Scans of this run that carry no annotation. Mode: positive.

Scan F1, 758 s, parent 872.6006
115.073 112
115.110 100
117.092 91
173.158 138
185.140 100
231.195 250
233.168 163
255.171 131
256.156 78
313.183 78
324.869 127
387.271 78
405.321 83
429.266 87
430.267 85
439.429 76
457.104 76
467.308 102
485.328 97
513.831 78
543.359 87
602.430 80
718.501 155
772.676 118
851.960 119
854.933 78
859.117 93
867.235 80
870.141 76
872.603 999

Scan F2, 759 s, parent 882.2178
81.067 150
85.102 132
95.085 218
123.114 385
137.131 172
151.147 179
173.012 163
186.163 141
201.041 124
223.097 147
235.240 177
271.127 166
271.271 158
299.254 999
299.305 124
300.261 304
317.157 152
327.288 672
328.290 261
329.283 161
345.227 180
359.242 451
360.242 182
375.184 128
391.195 171
403.208 179
420.221 125
471.851 138
485.372 177
551.488 193
598.971 149
625.439 236
643.439 230
645.587 171
868.651 141
879.612 127

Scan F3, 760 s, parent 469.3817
127.087 91
129.069 71
139.070 75
142.993 84
153.018 81
156.992 65
171.028 84
173.013 75
178.979 68
183.052 78
186.063 77
187.010 53
188.995 87
193.003 81
196.005 63
199.025 68
205.125 106
208.171 74
209.101 69
228.063 59
229.037 60
244.083 78
251.136 54
253.134 53
263.235 94
283.249 63
287.169 53
298.341 54
339.180 84
341.162 65
423.272 59
459.185 87
466.528 155
467.249 79
467.528 60
469.385 999

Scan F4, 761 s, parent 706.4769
157.118 53
175.131 61
186.122 42
205.115 43
215.143 65
233.172 50
244.163 45
313.197 50
371.233 104
380.243 90
389.251 116
400.265 40
409.265 94
409.762 53
410.266 44
429.260 53
438.286 93
438.794 56
439.286 40
447.284 76
467.303 107
467.809 53
495.318 46
496.326 59
496.823 64
505.326 57
524.346 44
525.349 75
553.366 39
554.364 58
554.861 91
563.501 40
612.408 56
621.418 75
679.459 57
706.477 999

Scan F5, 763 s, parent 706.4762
99.077 25
117.090 73
175.132 32
186.122 37
215.141 33
225.030 26
228.811 26
233.175 43
313.191 25
331.204 28
380.240 38
389.249 72
408.252 26
409.262 82
409.767 30
410.262 28
438.285 71
438.793 49
447.286 84
448.294 27
467.302 71
467.805 46
468.313 29
488.326 30
496.321 69
496.833 35
503.329 30
505.330 60
525.353 32
554.369 30
563.369 39
583.377 30
612.386 36
621.410 41
679.459 50
706.478 999

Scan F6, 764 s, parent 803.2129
99.079 311
117.086 168
157.108 199
164.925 178
175.131 252
186.119 166
247.833 178
313.185 173
331.208 219
347.335 161
350.205 217
351.218 181
380.231 191
389.235 196
409.254 303
409.769 171
467.312 487
467.811 171
496.316 349
496.833 250
497.162 196
525.348 339
554.868 191
563.362 227
584.422 196
612.433 178
613.895 191
671.442 189
699.443 168
719.898 171
738.478 173
749.481 171
799.475 275
799.650 163
800.471 163
803.219 999

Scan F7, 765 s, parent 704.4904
117.092 761
157.104 327
157.121 387
175.133 367
186.123 414
206.140 352
273.183 347
313.193 407
322.208 312
351.222 444
371.239 357
380.247 739
380.742 392
389.251 409
409.260 999
409.768 553
429.271 337
438.285 657
438.779 699
447.288 833
467.304 550
467.807 677
496.324 555
505.332 464
506.332 354
525.851 436
554.365 701
554.875 330
555.368 342
563.374 404
603.407 322
607.397 374
621.409 568
622.410 397
641.427 327
679.451 890

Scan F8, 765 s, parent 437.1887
92.060 103
95.086 118
101.024 107
102.077 114
116.987 136
117.958 109
127.002 134
134.994 96
143.004 99
143.079 99
152.991 96
154.986 105
157.094 132
172.967 116
173.009 153
174.987 151
185.015 120
191.003 125
198.997 112
203.024 127
203.049 118
214.252 109
250.107 101
259.117 144
303.094 144
307.171 97
325.206 96
327.225 199
344.179 96
351.180 110
371.158 97
373.180 200
374.188 96
393.220 153
435.322 101
437.190 999

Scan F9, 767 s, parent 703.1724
117.089 480
157.101 264
175.131 887
186.126 679
233.176 317
273.191 257
327.219 291
331.209 309
342.209 268
351.229 416
351.721 260
380.240 635
389.249 999
409.261 440
409.767 272
429.283 255
438.284 585
438.786 772
447.292 866
448.295 298
467.305 937
467.804 559
495.314 255
496.330 380
496.826 401
503.316 334
505.330 765
525.341 487
525.846 328
554.367 420
563.372 626
583.389 291
612.404 320
621.410 566
622.416 249
679.457 750

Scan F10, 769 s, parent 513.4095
138.055 83
155.070 57
177.978 54
192.139 80
193.116 60
197.078 52
211.098 80
214.983 80
237.106 70
242.071 55
249.124 68
254.105 86
256.080 52
256.262 177
257.258 64
259.092 71
283.255 105
284.261 54
293.214 62
311.290 87
324.249 59
327.000 65
329.240 52
351.031 73
355.218 73
365.219 65
373.234 68
399.118 51
403.099 55
411.181 52
418.220 57
431.255 51
443.146 58
469.369 60
511.347 71
513.409 999

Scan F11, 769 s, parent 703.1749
108.085 354
117.089 395
157.104 325
157.122 376
175.132 817
186.123 470
233.173 386
244.163 327
273.182 320
313.198 463
322.195 560
331.208 589
342.723 398
351.217 429
380.243 405
380.747 327
389.247 364
409.261 638
409.767 364
429.287 344
438.288 999
438.787 378
447.288 696
467.306 332
467.810 437
468.309 400
496.324 635
496.825 340
505.329 672
516.347 320
553.372 298
563.369 630
603.399 504
621.425 407
679.453 953

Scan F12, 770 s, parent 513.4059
93.069 81
102.091 74
105.065 72
142.941 69
179.163 68
189.071 67
218.051 71
218.077 68
228.231 96
232.104 72
233.125 60
246.068 56
247.242 63
257.260 60
274.275 68
277.170 69
283.264 62
284.262 99
323.066 57
327.162 57
327.207 87
328.228 67
343.213 114
354.802 66
369.157 114
371.253 60
413.267 61
431.242 89
432.254 67
449.116 63
455.181 60
469.150 67
471.253 69
503.939 65
511.369 107
513.410 999

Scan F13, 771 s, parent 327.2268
98.965 70
100.972 59
107.088 61
115.962 122
116.973 65
133.979 63
138.106 59
147.082 69
187.125 74
192.872 158
202.867 93
210.882 174
212.874 101
213.978 65
215.888 256
216.834 69
216.883 59
217.882 114
220.863 88
225.877 70
228.892 141
230.866 106
231.868 68
233.898 134
235.892 82
238.876 129
243.884 103
245.884 124
247.886 65
252.903 68
261.892 121
263.887 120
279.912 68
282.196 65
325.209 123
327.226 999

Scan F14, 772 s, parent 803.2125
157.098 125
157.119 101
175.129 168
186.133 126
215.133 106
313.199 143
322.201 153
343.208 133
351.225 105
389.256 145
400.260 105
408.260 105
409.751 101
438.285 111
438.788 125
446.268 116
447.305 130
467.307 248
467.814 181
496.327 346
496.803 106
497.326 180
524.325 115
525.359 209
554.862 206
611.396 105
679.501 106
696.109 106
706.145 121
733.611 106
746.127 115
763.048 110
784.089 123
795.545 146
800.473 103
803.205 999

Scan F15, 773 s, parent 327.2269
98.963 80
115.963 63
116.969 58
117.956 58
118.962 93
120.963 57
129.967 76
158.998 55
171.103 69
181.049 72
192.871 195
194.870 100
202.865 69
204.861 60
210.183 70
210.883 82
215.888 162
217.887 127
220.870 107
222.858 102
222.923 59
227.016 66
230.860 105
230.882 61
232.864 127
233.898 236
238.877 222
239.874 66
243.886 183
244.897 66
246.894 57
258.877 92
261.889 99
325.001 59
325.212 119
327.226 999

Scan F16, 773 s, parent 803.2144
117.085 153
137.110 125
186.121 161
244.163 135
247.830 145
313.694 131
321.196 127
322.209 120
351.218 349
380.251 286
390.253 147
409.273 135
409.783 157
431.193 125
438.300 241
438.790 120
466.321 135
467.300 141
467.803 210
468.312 131
496.326 145
516.818 127
525.335 120
583.898 249
584.393 260
641.418 120
670.467 192
690.519 133
707.129 125
744.195 143
778.577 127
795.527 161
795.578 180
801.490 241
801.641 166
803.214 999

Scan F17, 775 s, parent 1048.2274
97.065 211
115.075 165
117.091 197
157.112 173
157.131 219
175.134 167
186.128 151
206.132 122
274.931 189
313.192 289
389.231 124
454.358 154
505.326 189
523.041 138
532.842 165
545.377 132
547.091 140
561.368 159
604.412 202
621.420 213
677.461 132
679.460 186
680.621 227
706.453 132
737.249 124
737.557 138
738.524 132
747.485 130
795.532 173
796.562 159
854.583 151
855.596 130
912.275 138
962.879 135
1027.752 130
1048.219 999

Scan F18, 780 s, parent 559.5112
124.005 89
196.988 78
201.071 88
201.150 116
211.089 105
223.152 100
231.087 86
232.058 127
233.073 152
236.160 74
240.127 71
253.143 69
296.103 80
299.179 77
303.233 105
311.127 82
311.284 77
316.062 71
316.203 96
327.111 78
329.128 74
331.002 94
351.239 69
374.243 72
385.256 85
421.225 94
423.120 96
437.851 97
443.237 107
459.294 94
493.114 89
513.280 82
513.393 96
553.609 71
557.436 525
559.508 999

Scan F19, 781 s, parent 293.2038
98.962 123
109.076 123
115.963 999
116.969 187
117.961 869
119.051 82
119.957 128
126.969 80
133.972 166
136.968 103
148.113 71
155.083 85
158.963 150
161.136 102
167.990 109
173.135 80
177.130 114
180.087 75
181.126 80
191.137 98
192.103 137
195.885 128
204.076 71
205.968 80
208.860 116
211.100 123
211.946 77
227.184 93
229.109 105
229.958 189
247.967 85
248.022 98
248.970 100
265.997 93
267.883 112
291.275 100

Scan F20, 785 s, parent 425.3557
118.979 102
120.995 99
129.103 122
140.996 129
142.998 161
155.105 94
157.014 104
158.995 141
165.017 99
167.002 109
167.035 132
170.991 233
172.990 156
173.021 114
174.984 164
175.008 96
179.048 94
181.054 94
184.986 99
185.007 171
186.983 142
189.988 117
190.994 156
191.025 97
195.062 129
197.033 111
199.000 131
199.025 184
211.038 132
211.077 169
213.042 161
251.117 96
255.083 158
259.093 112
301.142 112
425.354 999

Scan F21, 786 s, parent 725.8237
115.076 146
117.091 239
186.117 171
329.160 144
343.220 193
350.218 142
380.239 312
387.223 144
401.040 144
429.288 155
438.784 175
439.804 144
446.263 142
447.298 186
466.290 142
467.295 279
487.328 188
496.328 255
496.825 219
525.335 224
526.336 166
554.375 155
563.382 166
585.479 184
586.485 184
611.410 153
612.902 182
640.435 146
642.247 148
642.439 162
679.451 250
685.421 261
686.430 197
690.459 157
725.819 999

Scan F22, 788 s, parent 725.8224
87.049 94
99.082 62
117.092 69
157.097 73
181.945 63
186.114 80
280.179 82
280.865 69
291.222 62
302.693 83
313.190 62
342.723 92
380.234 106
380.738 63
381.239 76
389.244 126
400.252 62
409.251 125
409.771 106
414.209 72
429.290 79
438.288 178
438.779 100
447.286 62
467.304 120
467.810 111
468.800 62
487.316 69
525.346 142
555.870 63
613.417 68
621.411 77
680.452 68
685.425 304
686.422 118
725.820 999

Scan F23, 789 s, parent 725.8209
90.974 72
157.103 68
175.127 107
302.204 83
309.223 78
345.201 72
351.221 75
351.724 114
371.234 74
380.234 123
389.243 88
409.758 88
427.215 77
437.714 76
438.789 76
439.704 69
448.282 102
467.301 80
467.809 77
506.326 87
515.183 72
525.347 107
554.357 122
555.859 81
612.424 72
613.417 79
622.424 71
641.933 69
679.445 76
685.435 195
687.429 82
706.156 120
706.481 70
720.853 102
723.251 69
725.826 999

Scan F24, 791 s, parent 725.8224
99.047 71
117.092 105
118.975 68
157.098 100
181.948 102
195.154 67
343.209 106
351.214 158
370.204 69
371.237 76
389.247 125
400.286 72
408.254 119
409.264 200
409.762 70
429.794 94
437.826 75
438.287 98
438.789 114
439.281 86
447.290 139
448.298 73
467.305 150
467.784 68
496.322 93
505.335 91
525.345 152
525.848 119
583.400 120
621.416 114
679.450 98
680.454 116
685.428 205
686.430 75
687.445 75
725.824 999

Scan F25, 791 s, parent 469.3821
79.054 97
130.047 90
140.068 61
140.989 61
153.949 74
157.897 73
159.008 64
170.929 61
171.030 59
172.999 78
174.989 64
177.130 71
179.072 63
180.990 67
182.053 62
185.069 66
201.001 60
231.066 61
242.108 80
246.186 71
257.073 60
267.126 118
269.082 135
279.119 68
285.058 77
285.226 82
295.037 70
329.247 70
339.173 145
355.257 75
375.254 61
401.269 60
429.161 60
466.089 67
466.534 95
469.380 999

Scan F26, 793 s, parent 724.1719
108.087 389
157.099 610
186.123 459
197.114 438
235.164 549
247.829 594
313.199 643
322.201 369
380.239 491
389.246 897
409.263 561
409.759 397
410.761 561
438.281 847
447.289 344
448.293 356
467.300 426
467.801 692
496.326 999
496.834 700
505.332 471
506.326 503
525.349 410
525.854 491
554.360 348
554.856 413
555.373 553
563.360 540
564.389 405
583.380 561
621.416 360
679.439 835
680.453 410
685.429 794
698.990 360
720.921 364

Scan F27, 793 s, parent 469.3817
90.977 200
152.998 93
153.026 113
154.991 110
169.107 86
170.993 96
172.985 85
176.993 113
181.003 86
189.001 95
191.003 121
192.991 83
194.774 103
195.068 91
199.007 85
203.015 115
211.089 88
212.025 88
215.035 86
219.049 85
269.153 100
283.178 93
287.068 90
301.215 85
323.212 113
325.212 85
337.169 171
338.138 96
339.178 100
341.171 86
353.179 85
373.047 85
381.797 98
421.252 125
467.527 151
469.379 999

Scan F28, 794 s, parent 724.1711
117.089 319
157.123 271
166.124 294
186.119 390
215.143 326
313.194 278
322.205 434
327.220 332
329.207 390
331.203 310
342.815 290
351.220 504
380.243 303
389.243 287
395.141 281
409.259 568
409.764 999
429.267 278
438.284 571
438.787 575
447.283 559
467.308 712
467.807 348
495.334 348
496.326 511
496.838 335
506.335 491
525.344 693
554.356 294
554.865 354
564.363 418
612.917 377
621.410 670
641.436 300
679.454 373
685.428 584

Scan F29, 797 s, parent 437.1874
80.906 89
98.960 73
109.051 97
111.082 116
120.046 131
146.980 106
147.009 89
152.993 142
167.017 86
170.996 84
171.038 86
173.006 80
174.991 83
181.046 92
185.007 77
187.007 97
191.025 77
195.071 97
199.033 83
201.167 108
246.105 92
248.033 81
255.136 102
267.102 103
271.123 81
303.087 124
313.160 77
319.204 78
324.166 83
325.204 113
327.232 91
331.183 102
347.216 106
391.266 75
397.226 92
437.189 999

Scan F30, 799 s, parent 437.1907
90.987 103
115.961 101
116.149 106
140.082 91
142.998 78
174.982 89
183.012 103
184.893 93
194.898 106
196.057 106
211.155 83
219.038 81
255.069 157
263.906 106
273.101 113
276.131 91
283.164 98
285.115 96
286.062 91
295.023 89
297.113 85
303.118 114
303.141 124
311.169 91
324.124 121
325.223 103
335.148 113
357.168 93
368.111 86
369.165 118
389.374 118
395.208 93
421.233 91
435.267 85
435.316 259
437.189 999

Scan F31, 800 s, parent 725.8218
87.049 47
99.080 40
117.090 87
175.132 56
186.121 61
215.155 32
233.174 43
255.158 35
313.198 34
331.201 71
380.244 56
380.739 44
381.246 32
389.245 65
409.258 95
438.282 111
438.793 45
439.285 35
447.288 33
448.287 33
467.305 111
467.808 44
487.305 33
496.327 86
496.834 44
505.334 44
525.348 47
526.347 46
554.367 43
563.373 59
612.416 38
621.418 65
679.450 66
685.432 60
686.435 50
725.824 999

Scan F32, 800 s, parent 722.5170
117.091 715
157.103 423
186.123 396
244.164 423
313.194 569
322.202 464
331.208 356
342.221 433
350.216 433
351.222 356
380.245 674
380.744 728
389.244 999
409.259 491
410.270 332
429.279 396
438.284 596
438.788 410
447.288 732
448.292 332
466.306 410
467.300 626
496.321 853
496.838 366
505.325 959
506.323 342
525.344 511
525.846 413
554.373 545
554.875 400
563.370 515
564.377 430
583.896 311
621.412 542
679.456 481
680.460 474

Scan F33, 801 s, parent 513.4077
123.117 58
184.991 51
188.126 57
204.078 56
213.086 54
227.026 63
228.228 65
246.077 59
255.050 52
256.264 95
257.260 58
260.100 66
273.068 53
274.266 71
283.261 153
284.262 59
301.204 59
322.065 58
325.101 54
328.234 60
333.190 69
343.219 51
345.200 135
346.232 56
389.805 85
393.239 62
397.785 65
399.114 61
402.185 61
425.150 65
427.161 59
447.200 58
447.251 65
511.184 65
511.383 56
513.406 999

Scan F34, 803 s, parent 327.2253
115.965 138
135.079 102
143.086 92
144.951 131
150.086 89
157.997 107
158.993 89
159.076 100
173.134 84
185.090 85
185.878 100
187.230 96
192.870 99
193.870 88
194.874 92
199.156 98
210.878 166
215.884 133
216.886 105
217.883 222
220.868 225
222.859 163
232.865 93
233.897 220
234.800 92
239.874 88
243.883 180
246.885 95
247.870 100
253.902 232
256.878 116
261.890 165
279.899 87
310.170 89
325.215 137
327.225 999

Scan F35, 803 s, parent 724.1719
115.076 322
117.089 758
186.121 297
215.142 350
255.160 271
313.193 279
313.701 304
331.208 345
342.218 365
351.224 337
380.242 294
380.744 365
389.244 969
409.258 931
409.765 497
429.779 292
438.288 621
447.285 735
448.300 340
467.301 999
467.805 631
496.318 652
496.831 347
505.329 718
506.331 345
516.351 322
525.344 637
554.368 568
554.868 421
563.368 730
582.383 317
583.875 429
621.408 487
641.427 345
679.460 497
685.426 629

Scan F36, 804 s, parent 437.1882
107.065 78
115.961 89
119.087 95
140.002 86
141.098 82
159.001 86
159.121 89
160.050 87
161.065 75
175.002 81
176.982 81
179.016 82
181.048 84
186.014 97
188.020 76
188.074 76
189.008 95
191.002 87
195.865 125
209.049 100
211.031 79
215.055 78
249.126 84
253.114 78
267.073 94
267.107 160
277.954 92
293.213 75
299.120 94
305.153 98
327.220 143
331.182 95
354.203 84
373.181 168
435.333 116
437.189 999

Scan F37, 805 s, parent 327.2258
92.946 68
115.964 125
116.975 85
117.956 62
120.000 59
126.963 104
142.998 63
172.988 69
174.992 68
192.871 72
193.032 70
201.158 67
210.886 143
212.876 68
215.889 97
216.886 70
218.878 113
220.867 146
221.890 123
224.874 73
228.893 115
230.870 106
232.863 74
233.899 225
234.899 110
238.882 115
240.108 61
241.873 69
243.880 137
244.887 155
245.875 108
253.899 95
256.881 120
258.878 84
325.212 167
327.227 999

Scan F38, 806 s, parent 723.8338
99.080 386
117.089 806
157.119 360
175.134 657
186.123 625
215.144 406
244.167 607
255.154 481
267.171 446
273.179 487
313.197 556
322.206 481
342.219 397
351.221 374
351.721 697
371.240 406
380.244 547
389.249 688
390.245 593
409.261 924
409.769 472
447.291 682
467.304 999
467.805 645
496.324 829
496.821 602
503.324 366
505.326 657
506.328 581
545.364 455
554.366 369
563.368 751
621.412 887
679.457 840
680.465 380
685.420 443

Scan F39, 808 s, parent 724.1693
157.122 376
175.132 396
186.121 520
215.145 371
233.174 287
273.182 278
331.208 280
342.233 307
351.219 329
371.232 336
371.750 269
380.238 632
380.746 403
389.246 465
390.246 325
409.267 703
410.271 294
438.281 999
438.784 385
447.286 732
448.283 338
467.304 667
467.802 356
496.321 654
496.819 378
505.329 855
525.844 410
554.367 374
554.872 278
563.371 594
583.384 303
612.907 316
621.415 576
641.412 265
679.454 420
685.428 323

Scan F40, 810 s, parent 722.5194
117.091 600
157.102 343
175.130 844
186.121 468
233.172 338
313.191 338
331.205 427
342.720 325
371.235 336
371.742 338
380.240 796
380.745 727
387.235 315
389.244 646
400.255 435
408.249 363
409.263 999
409.765 280
429.273 445
438.281 857
447.285 938
448.294 300
466.283 275
467.301 735
496.330 760
496.838 287
505.330 404
525.341 508
554.360 420
554.870 371
563.376 739
583.394 369
621.410 491
679.451 356
680.451 455
685.432 302

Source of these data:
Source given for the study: environmental samples
Mass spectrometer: maXis
Preparation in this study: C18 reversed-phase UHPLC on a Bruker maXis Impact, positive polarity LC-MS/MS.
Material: bacterial isolate
Setting: cave
Title: Cave Bacteria Metabolic Profiling
